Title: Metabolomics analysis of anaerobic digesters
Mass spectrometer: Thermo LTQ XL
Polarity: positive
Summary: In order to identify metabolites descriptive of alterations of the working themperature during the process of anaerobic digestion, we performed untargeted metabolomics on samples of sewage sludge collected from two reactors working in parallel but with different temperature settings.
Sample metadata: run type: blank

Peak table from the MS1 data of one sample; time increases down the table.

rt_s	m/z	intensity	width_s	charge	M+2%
993	120.966	3.3e5	5	-	-
994	503.333	1.1e4	14	-	-
994	391.284	8.8e3	22	-	-
994	634.453	7.8e3	6	-	-
994	443.334	6.8e3	14	-	-
995	286.120	1.9e4	33	-	-
995	286.107	1.6e4	20	-	-
995	480.280	6.8e3	49	-	-
995	79.029	6.1e3	6	-	-
996	411.321	8.8e3	11	-	-
996	269.099	6.8e3	5	-	-
996	655.382	5.9e3	11	-	-
997	60.044	2.5e5	4	-	-
997	158.013	1.1e4	6	-	-
997	182.031	8.0e3	16	-	-
997	267.172	6.0e3	7	-	-
997	155.154	6.3e3	7	-	-
997	120.963	4.4e3	6	-	-
998	165.109	5.6e4	18	-	-
998	177.142	7.1e3	24	-	-
999	60.044	2.8e5	10	-	-
999	463.302	1.5e4	72	-	-
999	207.159	1.0e4	9	-	-
999	156.042	7.4e3	19	-	-
999	217.105	6.6e3	14	-	-
1000	178.125	2.4e4	6	-	-
1000	326.068	2.4e4	8	-	-
1000	105.042	2.1e4	5	-	-
1000	310.092	1.2e4	27	-	-
1000	274.274	9.8e3	11	-	-
1000	164.116	8.1e3	28	-	-
1000	66.149	8.0e3	242	-	-
1000	206.046	7.2e3	18	-	-
1000	438.378	6.6e3	22	-	-
1000	60.349	6.4e3	80	-	-
1000	179.035	6.1e3	7	-	-
1000	526.429	5.7e3	5	-	-
1001	164.117	9.1e3	6	-	-
1001	98.975	8.0e3	14	-	-
1001	547.403	8.0e3	9	-	-
1001	155.087	5.4e3	10	-	-
1002	114.091	9.7e3	21	-	-
1002	194.604	7.1e3	102	-	-
1002	233.078	6.0e3	12	-	-
1002	158.986	5.3e3	8	-	-
1002	289.113	5.2e3	19	-	-
1003	612.357	6.9e3	15	-	-
1004	325.073	2.3e4	52	-	-
1004	124.095	1.2e4	14	-	-
1005	136.940	3.3e5	5	-	-
1005	60.044	2.8e5	7	-	-
1005	268.103	1.4e4	26	-	-
1005	243.287	1.2e4	11	-	-
1005	122.964	9.8e3	8	-	-
1005	164.104	8.3e3	20	-	-
1006	81.988	5.1e4	42	-	-
1006	546.400	1.5e4	11	-	-
1006	590.425	9.2e3	10	-	-
1006	204.016	4.7e3	7	-	-
1006	192.141	5.0e4	125	-	-
1006	278.955	2.6e4	150	-	-
1006	182.031	5.9e3	4	-	-
1006	365.157	4.8e3	13	-	-
1007	655.380	4.8e3	7	-	-
1009	300.946	6.6e3	18	-	-
1009	141.005	5.0e3	12	-	-
1010	123.091	3.2e5	11	-	-
1011	268.097	2.2e4	19	-	-
1011	114.893	1.1e4	17	-	-
1011	360.958	8.3e3	34	-	-
1011	95.060	6.4e3	24	-	-
1011	164.049	4.6e3	20	-	-
1012	80.948	1.1e4	13	-	-
1012	95.024	6.8e3	32	-	-
1012	156.042	5.9e3	15	-	-
1013	104.992	2.5e5	17	-	-
1013	146.018	6.7e3	6	-	-
1013	284.972	5.3e3	6	-	-
1014	384.025	5.6e3	7	-	-
1015	77.071	6.2e3	25	-	-
1016	96.921	3.3e4	102	-	-
1016	60.044	2.6e5	12	-	-
1016	165.109	5.2e4	7	1	-
1017	262.981	1.6e4	34	-	-
1017	81.044	8.7e3	38	-	-
1017	297.991	6.9e3	9	-	-
1017	321.131	5.9e3	14	-	-
1018	104.992	2.7e5	13	-	-
1018	180.978	3.7e4	119	-	-
1018	222.005	2.0e4	17	-	-
1018	286.120	1.9e4	13	-	-
1018	117.113	1.8e4	9	-	-
1018	83.060	9.7e3	8	-	-
1018	345.170	5.9e3	10	-	-
1019	192.141	5.3e4	15	-	-
1019	104.107	2.7e4	13	-	-
1019	178.125	2.5e4	54	-	-
1019	165.013	1.5e4	20	-	-
1019	309.099	1.4e4	38	-	-
1019	217.104	7.3e3	8	-	-
1019	391.224	7.3e3	10	-	-
1019	60.349	5.0e3	17	-	-
1020	325.073	2.7e4	20	-	-
1020	458.349	1.4e4	17	-	-
1020	338.967	9.5e3	20	-	-
1020	364.091	9.0e3	47	-	-
1020	82.052	6.1e3	18	-	-
1020	400.000	6.1e3	6	-	-
1021	286.125	4.6e3	5	-	-
1021	365.157	4.6e3	11	-	-
1022	503.334	9.7e3	54	-	-
1022	179.035	8.2e3	25	-	-
1023	56.049	9.9e3	8	-	-
1023	207.159	6.1e3	18	-	-
1024	202.969	2.5e4	63	-	-
1024	286.106	1.6e4	16	-	-
1024	612.357	6.4e3	7	-	-
1024	60.043	5.1e3	5	-	-
1025	105.042	2.6e4	40	-	-
1025	384.082	9.1e3	33	-	-
1025	289.113	7.5e3	15	-	-
1026	186.995	2.4e4	16	-	-
1026	124.095	8.5e3	7	-	-
1026	64.017	4.9e3	5	-	-
1026	482.405	6.1e3	16	-	-
1026	286.099	5.7e3	13	-	-
1026	59.053	4.7e3	20	-	-
1027	267.172	7.3e3	13	-	-
1027	199.180	6.2e3	15	-	-
1028	104.992	2.2e5	4	-	-
1028	165.109	4.6e4	6	-	-
1028	80.948	7.6e3	10	-	-
1028	233.078	5.7e3	6	-	-
1028	164.140	4.7e3	6	-	-
1029	123.091	3.1e5	8	-	-
1029	382.028	1.8e4	31	-	-
1029	419.276	1.7e4	43	-	-
1029	59.073	6.8e3	38	-	-
1029	164.171	5.2e3	22	-	-
1030	308.095	1.6e5	170	-	-
1030	593.201	8.3e3	39	-	-
1030	155.154	5.0e3	6	-	-
1031	507.328	1.5e4	44	-	-
1031	284.972	8.0e3	15	-	-
1031	206.046	6.5e3	29	-	-
1032	325.072	2.5e4	27	-	-
1032	288.117	1.3e4	61	-	-
1032	254.157	6.3e3	15	-	-
1033	172.152	6.2e3	13	-	-
1033	241.049	5.8e3	12	-	-
1034	414.321	1.2e4	43	-	-
1034	146.094	7.2e3	19	-	-
1034	590.425	7.2e3	15	-	-
1034	158.985	6.2e3	10	-	-
1035	123.091	3.3e5	5	-	-
1035	220.941	7.8e3	18	-	-
1035	139.990	6.4e3	15	-	-
1036	164.116	1.1e4	14	-	-
1036	98.918	1.1e4	11	-	-
1036	124.086	8.2e3	12	-	-
1036	482.405	7.7e3	6	-	-
1036	364.091	7.6e3	12	-	-
1036	79.029	6.4e3	18	-	-
1036	109.076	6.2e3	17	-	-
1036	269.101	6.0e3	14	-	-
1036	360.959	7.2e3	27	-	-
1036	156.042	7.1e3	16	-	-
1036	139.914	6.7e3	5	-	-
1036	199.180	6.1e3	7	-	-
1036	330.077	5.4e3	13	-	-
1037	165.109	4.7e4	9	-	-
1037	286.121	1.4e4	22	-	-
1037	391.224	7.0e3	8	-	-
1037	237.979	6.0e3	14	-	-
1038	309.099	1.5e4	12	-	-
1038	376.932	7.0e3	25	-	-
1039	114.091	1.5e4	43	-	-
1039	268.103	1.3e4	46	-	-
1039	524.305	1.0e4	89	-	-
1040	105.042	2.2e4	19	-	-
1041	60.044	2.5e5	15	-	-
1041	391.284	9.3e3	47	-	-
1041	207.159	6.1e3	9	-	-
1042	124.094	1.3e4	20	-	-
1042	206.046	1.2e4	21	-	-
1042	346.051	1.1e4	53	-	-
1042	155.154	8.7e3	15	-	-
1043	60.044	2.5e5	7	-	-
1043	81.044	1.1e4	36	-	-
1043	79.029	8.0e3	15	-	-
1043	321.131	6.6e3	13	-	-
1043	222.152	5.8e3	13	-	-
1043	204.016	5.6e3	10	-	-
1043	146.099	4.6e3	7	-	-
1044	218.943	3.5e4	151	-	-
1044	217.104	7.3e3	23	-	-
1044	438.378	5.1e3	7	-	-
1045	338.967	6.9e3	17	-	-
1045	384.025	5.8e3	15	-	-
1045	261.130	5.1e3	13	-	-
